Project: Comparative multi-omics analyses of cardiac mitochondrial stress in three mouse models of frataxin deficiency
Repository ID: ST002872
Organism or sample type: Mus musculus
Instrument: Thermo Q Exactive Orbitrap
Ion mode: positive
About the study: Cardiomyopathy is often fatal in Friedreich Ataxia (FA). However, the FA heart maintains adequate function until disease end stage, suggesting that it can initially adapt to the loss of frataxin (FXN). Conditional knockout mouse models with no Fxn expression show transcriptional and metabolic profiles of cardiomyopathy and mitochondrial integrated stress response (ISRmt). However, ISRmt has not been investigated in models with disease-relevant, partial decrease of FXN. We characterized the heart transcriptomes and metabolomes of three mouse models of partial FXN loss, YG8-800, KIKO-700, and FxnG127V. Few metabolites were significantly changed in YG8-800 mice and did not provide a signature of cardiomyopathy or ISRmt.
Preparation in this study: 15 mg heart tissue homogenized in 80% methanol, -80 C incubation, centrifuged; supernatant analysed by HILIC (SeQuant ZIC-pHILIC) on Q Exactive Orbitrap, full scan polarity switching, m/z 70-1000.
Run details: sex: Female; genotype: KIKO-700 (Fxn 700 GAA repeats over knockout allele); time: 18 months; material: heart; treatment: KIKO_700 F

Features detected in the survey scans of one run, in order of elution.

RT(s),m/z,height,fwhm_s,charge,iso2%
147,178.123,1.9e5,14,-,-
147,100.112,1.5e5,29,-,-
147,389.178,9.1e4,11,-,-
147,412.254,8.8e4,13,-,-
147,462.291,7.5e4,13,-,-
147,351.002,5.9e4,35,-,-
147,262.111,4.3e4,11,-,-
147,348.326,3.2e4,26,-,-
147,262.238,3.0e4,10,-,-
147,181.097,2.9e4,168,-,-
148,187.144,1.5e5,9,-,-
148,321.131,1.4e5,9,-,-
148,199.144,8.5e4,12,-,-
148,152.107,8.2e4,31,-,-
148,179.128,6.2e4,8,-,-
148,232.155,6.2e4,25,-,-
148,166.123,5.3e4,12,-,-
148,244.191,4.3e4,11,-,-
148,199.108,3.8e4,16,-,-
148,198.149,3.6e4,16,-,-
148,201.110,3.6e4,7,-,-
149,209.138,1.6e5,9,-,-
149,200.128,6.4e4,17,-,-
149,249.094,4.8e4,7,-,-
149,246.243,4.4e4,28,-,-
149,188.107,3.3e4,27,-,-
149,226.165,3.1e4,5,-,-
151,418.265,1.3e5,12,-,-
151,423.220,5.0e4,9,-,-
151,254.196,4.8e4,7,-,-
151,195.088,3.6e4,180,-,-
151,244.227,2.9e4,13,-,-
151,211.181,2.7e4,11,-,-
152,323.170,7.8e4,9,-,-
152,344.280,5.3e4,18,-,-
152,368.228,4.4e4,11,-,-
152,148.076,4.3e4,13,-,-
153,186.113,3.6e5,11,1,-
153,164.107,2.1e5,13,-,-
153,277.105,1.4e5,11,-,-
